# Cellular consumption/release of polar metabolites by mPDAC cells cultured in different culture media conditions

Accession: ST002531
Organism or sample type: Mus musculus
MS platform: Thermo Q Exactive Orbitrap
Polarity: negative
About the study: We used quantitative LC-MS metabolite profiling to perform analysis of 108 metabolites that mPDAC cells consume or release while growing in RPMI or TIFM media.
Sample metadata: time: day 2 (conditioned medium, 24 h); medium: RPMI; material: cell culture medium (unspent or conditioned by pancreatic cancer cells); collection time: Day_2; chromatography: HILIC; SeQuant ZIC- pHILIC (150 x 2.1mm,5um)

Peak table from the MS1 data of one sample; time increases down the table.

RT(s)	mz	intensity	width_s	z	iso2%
594	76.925	2.4e4	7	-	-
594	206.202	2.1e4	8	-	-
596	127.007	1.9e5	9	-	-
596	178.073	1.3e5	25	-	-
596	126.015	7.4e4	14	-	-
596	119.018	4.6e4	11	-	-
596	145.082	4.0e4	11	-	-
596	137.025	2.9e4	27	-	-
596	93.008	2.8e4	12	-	-
596	289.066	2.8e4	21	-	-
596	98.807	2.7e4	24	-	-
596	106.492	2.6e4	7	-	-
597	94.984	1.3e5	33	-	-
597	278.099	9.3e4	14	-	-
597	533.052	7.4e4	11	-	-
597	201.073	4.9e4	14	-	-
597	662.393	4.0e4	7	-	-
597	176.058	3.9e4	19	-	-
597	421.121	3.4e4	11	-	-
597	128.005	3.2e4	12	-	-
597	639.091	3.0e4	6	-	-
597	124.008	2.4e4	7	-	-
597	115.967	2.0e4	6	-	-
598	126.009	1.9e5	18	-	-
598	79.958	1.8e5	15	-	-
598	145.070	1.2e5	14	-	-
598	427.015	9.5e4	13	-	-
598	511.070	8.9e4	7	-	-
598	405.033	6.5e4	13	-	-
598	306.073	4.1e4	20	-	-
598	154.088	3.7e4	8	-	-
598	256.238	3.7e4	30	-	-
598	175.063	3.6e4	57	-	-
598	320.031	3.6e4	32	-	-
598	489.028	2.9e4	8	-	-
598	383.051	2.9e4	7	-	-
598	324.153	2.8e4	26	-	-
598	254.028	2.7e4	7	-	-
599	114.020	1.9e5	14	-	-
599	394.110	1.0e5	8	-	-
599	257.027	7.6e4	12	-	-
599	277.117	6.9e4	12	-	-
599	315.125	6.2e4	15	-	-
599	555.035	4.8e4	12	-	-
599	411.051	4.6e4	15	-	-
599	122.026	4.1e4	43	-	-
599	124.041	3.9e4	37	-	-
599	335.020	3.5e4	5	-	-
599	452.172	3.3e4	12	-	-
599	449.101	2.3e4	12	-	-
600	127.007	2.1e5	13	-	-
600	259.066	1.3e5	12	-	-
600	317.132	7.1e4	14	-	-
600	127.027	4.7e4	14	-	-
600	159.509	4.4e4	13	-	-
600	210.995	4.1e4	19	-	-
600	431.050	3.1e4	13	-	-
600	127.033	3.0e4	8	-	-
600	180.118	3.0e4	13	-	-
600	267.114	3.0e4	9	-	-
600	127.002	2.9e4	8	-	-
600	242.015	2.7e4	8	-	-
600	285.124	2.0e4	6	-	-
601	153.029	7.2e4	14	-	-
601	132.044	7.2e4	14	-	-
601	126.998	5.2e4	18	-	-
601	263.102	5.0e4	8	-	-
601	279.009	4.3e4	14	-	-
601	117.050	4.0e4	13	-	-
601	404.953	2.8e4	13	-	-
601	178.468	2.4e4	8	-	-
601	753.676	2.4e4	17	-	-
601	209.016	2.3e4	8	-	-
603	167.005	8.9e4	17	-	-
603	114.057	5.0e4	41	-	-
603	163.036	4.2e4	18	-	-
603	95.026	3.7e4	15	-	-
603	105.003	2.9e4	94	-	-
603	127.022	2.9e4	7	-	-
603	586.759	2.3e4	14	-	-
603	98.793	2.2e4	15	-	-
603	97.583	2.0e4	8	-	-
603	464.071	1.9e4	9	-	-
604	245.090	2.3e5	13	-	-
604	94.978	1.3e5	18	-	-
604	281.049	1.1e5	12	-	-
604	131.042	8.6e4	13	-	-
604	177.071	5.5e4	11	-	-
604	323.101	3.0e4	7	-	-
605	150.088	7.0e4	12	-	-
605	145.052	6.1e4	26	-	-
605	306.013	5.9e4	11	-	-
605	166.064	5.3e4	10	-	-
605	115.004	4.6e4	17	-	-
605	299.975	4.0e4	8	-	-
605	309.027	3.7e4	12	-	-
605	275.120	3.0e4	15	-	-
605	375.146	2.8e4	10	-	-
605	96.967	2.4e4	13	-	-
605	340.887	2.3e4	6	-	-
